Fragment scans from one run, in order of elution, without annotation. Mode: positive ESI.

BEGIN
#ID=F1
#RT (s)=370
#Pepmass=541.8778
# MZ	RA
87.0497	10
89.0647	68
102.0736	12
124.0882	12
131.0770	6
133.0937	100
144.0860	25
147.0890	27
155.1083	9
166.1000	19
173.1068	9
177.1227	51
178.1266	6
188.1145	8
191.1182	16
199.1068	7
221.1517	14
259.2216	12
305.1759	8
349.2049	19
393.2330	24
437.2631	29
438.2670	8
451.2607	10
481.2928	44
482.2982	9
495.2869	15
525.3207	42
526.3253	10
539.3163	22
540.3209	8
END

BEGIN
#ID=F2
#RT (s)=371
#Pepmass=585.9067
# MZ	RA
87.0494	10
89.0651	63
102.0736	10
124.0878	11
133.0937	100
134.0973	6
144.0850	30
147.0886	15
155.1081	8
166.1003	25
173.1064	6
175.1089	6
177.1226	50
178.1261	5
188.1134	11
191.1184	10
210.1288	7
221.1526	17
259.2226	10
349.2047	12
393.2336	17
437.2621	20
451.2599	6
481.2915	24
482.2986	6
495.2871	8
525.3214	32
526.3236	8
539.3167	13
544.3558	10
569.3489	33
570.3516	9
583.3436	15
584.3508	6
END

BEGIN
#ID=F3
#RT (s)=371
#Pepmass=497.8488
# MZ	RA
87.0490	12
89.0651	80
102.0742	13
124.0885	9
131.0769	9
133.0936	100
144.0851	20
147.0888	39
166.1000	17
173.1076	15
177.1227	44
191.1181	27
199.1069	14
221.1501	11
233.0844	11
243.1345	10
259.2216	10
261.1468	10
277.1129	9
305.1761	19
349.2056	29
393.2346	34
407.2305	9
437.2646	61
438.2673	10
451.2617	22
481.2927	60
482.2996	10
495.2867	28
496.2897	9
END

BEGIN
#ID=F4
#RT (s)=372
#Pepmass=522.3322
# MZ	RA
87.0470	2
89.0627	9
102.0715	1
119.0888	1
124.0844	2
133.0907	10
144.0819	2
147.0848	4
155.0723	1
166.0959	2
177.1185	7
184.0791	1
191.1150	1
199.1008	1
221.1461	2
233.0794	1
243.1303	1
287.1577	2
305.1685	2
331.1890	1
349.1981	3
377.2074	1
393.2253	5
407.2194	1
421.2366	1
437.2537	5
451.2490	2
481.2821	8
482.2856	2
495.2763	4
509.2892	2
519.3217	3
519.8235	3
522.3290	100
END

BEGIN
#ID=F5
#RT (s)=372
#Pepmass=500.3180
# MZ	RA
87.0484	1
89.0627	7
133.0899	9
144.0815	3
147.0864	5
155.0704	1
177.1196	4
188.1093	1
191.1144	2
221.1465	2
261.1412	2
305.1671	2
321.1349	1
349.1964	4
377.2078	1
393.2262	5
407.2186	3
421.2345	2
437.2524	7
438.2596	2
451.2494	3
481.2841	7
482.2821	2
495.2762	4
496.2742	2
497.3059	3
497.8068	2
500.3159	100
END

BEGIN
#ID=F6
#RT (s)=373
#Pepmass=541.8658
# MZ	RA
87.0481	5
89.0627	16
90.0583	70
102.0718	3
124.0852	5
133.0907	35
144.0822	7
147.0862	9
166.0964	7
173.1022	3
177.1184	19
183.1813	10
184.0816	5
191.1129	4
221.1497	4
259.2171	5
272.2325	100
273.2365	17
305.1714	3
349.1979	6
393.2249	10
437.2506	8
451.2496	4
481.2813	16
482.2876	5
495.2749	7
500.3177	3
525.3088	14
526.3144	4
539.3026	7
540.2994	4
END

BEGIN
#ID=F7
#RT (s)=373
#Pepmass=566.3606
# MZ	RA
294.2155	100
295.2190	17
566.3575	31
END

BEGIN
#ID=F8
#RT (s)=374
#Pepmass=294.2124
# MZ	RA
112.0393	16
128.0078	4
223.1410	5
264.1781	3
266.1880	9
267.1863	8
268.1918	4
284.1985	14
285.2001	6
294.2116	100
END

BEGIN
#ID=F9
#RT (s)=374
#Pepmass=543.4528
# MZ	RA
90.0571	90
91.0601	3
95.0879	3
109.1040	3
183.1793	14
272.2297	100
273.2331	18
END

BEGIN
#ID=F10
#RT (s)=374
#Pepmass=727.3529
# MZ	RA
89.0613	1
121.0682	1
133.0894	3
165.0940	1
177.1167	1
221.1446	1
233.1975	2
234.2014	1
277.2249	2
278.2286	1
294.2117	1
607.4001	1
625.4109	2
626.4137	1
627.4168	3
628.4135	1
647.4543	1
727.3525	100
END

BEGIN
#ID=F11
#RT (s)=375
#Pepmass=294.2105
# MZ	RA
81.9960	3
95.0883	3
112.0391	28
141.0716	3
223.1734	6
239.1399	4
241.1596	4
266.1859	14
267.1870	16
283.1870	3
284.1971	6
285.1977	9
294.2113	100
END

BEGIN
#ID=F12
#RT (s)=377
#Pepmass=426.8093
# MZ	RA
90.0561	44
95.0860	5
183.1762	6
223.1389	16
224.1411	3
225.1557	6
241.1505	14
243.1672	6
254.2139	3
259.1658	11
261.1776	4
264.1650	6
266.1831	100
267.1866	21
268.1799	4
272.2277	9
282.1799	3
284.1938	79
285.1982	18
302.2055	33
303.2101	4
310.1727	96
311.1763	18
312.1761	3
314.1689	4
320.2144	4
328.1833	60
329.1867	10
346.1976	8
355.2315	4
399.2236	12
END

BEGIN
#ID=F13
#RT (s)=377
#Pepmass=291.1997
# MZ	RA
71.0874	5
81.9977	9
95.0875	9
109.9903	6
112.0384	16
128.0027	13
142.9917	8
146.0154	6
217.0512	6
223.1417	27
224.1414	4
225.1554	12
241.1502	17
243.1732	4
254.2159	7
259.1593	9
261.1795	6
264.1682	4
266.1830	100
267.1869	11
268.1914	4
270.1787	4
282.1803	5
283.1542	4
284.1919	68
285.1949	15
END

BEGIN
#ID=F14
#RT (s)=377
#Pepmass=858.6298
# MZ	RA
316.1906	100
317.1938	18
758.4860	8
END

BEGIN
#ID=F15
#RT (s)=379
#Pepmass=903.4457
# MZ	RA
89.0605	1
131.0706	1
133.0860	3
177.1141	2
233.1920	1
275.2415	1
277.2156	3
278.2241	1
316.1875	6
317.1919	2
358.1570	1
509.3795	1
581.3818	1
609.3883	8
610.3904	2
801.5003	2
802.5086	10
803.5128	7
804.5165	1
823.5568	1
824.5461	1
900.4584	1
900.5152	1
901.5888	1
903.4424	100
END

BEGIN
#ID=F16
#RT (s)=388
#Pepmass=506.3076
# MZ	RA
80.9469	3
81.0699	3
128.9530	4
195.0020	15
243.1114	4
257.2502	3
311.1256	3
313.2731	10
314.2729	3
456.2726	4
491.2852	3
506.3094	100
END

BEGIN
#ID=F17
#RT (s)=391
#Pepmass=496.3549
# MZ	RA
86.0990	7
89.0619	9
104.1097	21
121.0674	6
125.0023	6
133.0896	10
147.0849	5
177.1190	6
184.0783	100
185.0811	8
233.1971	8
277.2243	7
313.2824	4
320.1566	3
338.1691	4
363.1879	5
380.2123	11
406.1969	4
407.2141	10
451.2411	3
478.3376	4
493.3265	41
494.3308	16
496.3548	15
END

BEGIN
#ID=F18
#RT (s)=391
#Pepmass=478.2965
# MZ	RA
89.0614	5
121.0666	7
121.1028	1
133.0908	4
147.0841	4
149.0981	2
165.0947	3
166.0960	2
177.1172	3
233.1965	5
234.2011	1
271.1613	1
277.2260	2
287.1551	2
308.3048	2
339.3039	5
340.3037	2
363.1873	5
407.2156	4
419.2408	2
451.2415	7
452.2417	2
475.2866	9
475.7905	4
476.2902	2
478.2965	100
END

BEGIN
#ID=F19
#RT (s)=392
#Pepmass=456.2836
# MZ	RA
89.0626	3
93.0702	1
121.0677	7
133.0897	8
135.0834	2
144.0811	2
147.0836	4
165.0943	3
177.1185	4
233.0750	2
233.1971	6
243.1267	2
271.1572	4
277.2256	2
278.2282	1
331.1815	2
363.1914	2
375.2074	2
407.2138	4
431.2621	2
437.2495	2
451.2448	4
452.2486	2
453.2752	11
453.7776	9
454.2831	2
456.2828	100
END

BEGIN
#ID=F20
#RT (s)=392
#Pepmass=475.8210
# MZ	RA
89.0625	41
93.0719	9
102.0704	12
121.0675	100
122.0704	12
133.0891	68
135.0844	11
144.0799	11
147.0848	25
165.0953	27
177.1165	47
233.1963	77
234.2005	14
271.1591	11
277.2234	36
287.1562	15
363.1891	21
407.2164	38
408.2195	10
419.2380	13
451.2432	29
452.2464	9
END

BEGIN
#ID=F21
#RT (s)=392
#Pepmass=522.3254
# MZ	RA
89.0620	5
102.0704	1
121.0678	6
124.0835	1
133.0894	8
144.0803	2
147.0843	2
149.0991	1
165.0950	2
166.0955	1
177.1172	4
199.1005	1
221.1441	1
233.1968	7
234.2006	1
277.2233	3
363.1880	2
407.2167	4
408.2191	1
451.2437	3
452.2513	1
495.2723	3
496.2751	1
519.3162	6
519.8164	5
520.3199	2
522.3238	100
END

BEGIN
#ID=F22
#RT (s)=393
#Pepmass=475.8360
# MZ	RA
73.0327	7
80.0594	8
87.0493	10
89.0655	45
91.0603	7
93.0755	12
102.0735	13
103.0608	5
119.0562	6
119.0926	4
121.0721	100
122.0757	7
124.0889	12
133.0940	51
135.0891	6
147.0899	23
149.1051	9
150.0777	5
163.1204	4
165.1010	24
166.1036	5
177.1238	18
209.1309	4
233.0857	5
233.2052	44
234.2099	7
271.1693	4
277.2347	17
287.1652	4
363.2035	6
407.2287	10
451.2603	12
453.2923	5
END

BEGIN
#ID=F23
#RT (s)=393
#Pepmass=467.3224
# MZ	RA
80.0589	5
87.0499	6
89.0653	52
91.0603	7
93.0756	10
102.0737	8
103.0607	4
119.0569	5
119.0931	5
121.0723	100
122.0754	10
124.0885	7
131.0773	4
133.0945	49
134.0985	5
135.0890	6
144.0860	4
147.0894	27
149.1051	11
150.0768	4
159.1260	4
163.1221	4
165.1014	28
177.1235	20
209.1294	6
221.1533	4
233.2055	54
234.2089	9
277.2344	23
363.2027	15
407.2316	24
408.2359	5
451.2608	24
452.2632	5
END

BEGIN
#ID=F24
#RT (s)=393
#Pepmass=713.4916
# MZ	RA
713.4927	100
END

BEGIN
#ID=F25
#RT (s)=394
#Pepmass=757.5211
# MZ	RA
133.0943	1
754.5720	1
757.5219	100
END

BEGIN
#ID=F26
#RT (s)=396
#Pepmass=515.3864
# MZ	RA
89.0643	37
93.0746	4
119.0551	4
119.0914	4
121.0709	63
122.0745	6
133.0927	47
134.0964	4
135.0877	6
147.0880	31
148.0916	4
149.1037	10
150.0752	3
159.1252	3
163.1201	5
165.0996	43
166.1031	5
177.1230	13
209.1284	12
233.2027	100
234.2060	18
277.2313	64
278.2350	14
403.2545	6
END

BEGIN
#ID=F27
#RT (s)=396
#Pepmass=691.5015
# MZ	RA
87.0486	8
89.0643	45
121.0709	25
131.0770	8
133.0928	83
134.0963	6
135.0877	4
147.0881	24
149.1039	11
163.1205	5
165.0998	29
166.1035	3
167.1154	4
175.1063	7
177.1219	32
191.1168	8
193.1326	4
209.1283	9
211.1439	4
221.1504	6
233.2028	89
234.2062	16
235.1457	3
247.2191	3
259.2199	10
275.2521	5
277.2315	100
278.2348	22
303.2485	4
321.2602	10
691.5014	4
END

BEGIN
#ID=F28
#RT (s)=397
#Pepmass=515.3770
# MZ	RA
89.0625	39
93.0729	4
119.0530	4
119.0892	4
121.0688	64
122.0721	6
133.0902	46
134.0938	4
135.0851	6
147.0854	30
148.0887	3
149.1009	11
150.0725	3
159.1223	4
163.1172	6
165.0966	44
166.0996	5
177.1195	13
209.1242	12
233.1983	100
234.2016	18
259.2143	3
277.2260	64
278.2297	14
403.2470	6
END

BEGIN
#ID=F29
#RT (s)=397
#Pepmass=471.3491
# MZ	RA
89.0626	40
91.0575	5
93.0726	8
103.0573	3
119.0530	6
119.0891	5
121.0687	95
122.0721	10
133.0903	40
135.0852	7
135.1209	4
147.0854	34
148.0890	4
149.1009	10
150.0723	5
159.1222	5
163.1172	6
165.0965	55
166.1004	6
177.1211	10
209.1242	13
233.1983	100
234.2019	18
271.1626	3
277.2260	54
278.2293	11
359.2197	11
END

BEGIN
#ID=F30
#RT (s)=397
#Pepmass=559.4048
# MZ	RA
87.0468	5
89.0626	44
119.0529	3
121.0687	48
122.0721	4
133.0903	58
134.0937	4
135.0853	5
147.0853	31
148.0888	3
149.1010	11
159.1224	3
163.1174	6
165.0965	40
166.0998	5
177.1191	19
191.1130	4
209.1245	11
233.1983	100
234.2018	19
259.2149	5
277.2261	80
278.2296	18
321.2545	4
447.2755	5
END

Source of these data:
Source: Homo sapiens
MS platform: maXis
Preparation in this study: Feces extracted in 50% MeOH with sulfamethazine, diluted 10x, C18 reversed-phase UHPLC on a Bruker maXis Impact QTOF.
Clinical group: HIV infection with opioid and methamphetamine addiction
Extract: 50% methanol
Treatment: with buffer
Material: feces
Method: C18 RP-UHPLC, Bruker maXis Impact
Project: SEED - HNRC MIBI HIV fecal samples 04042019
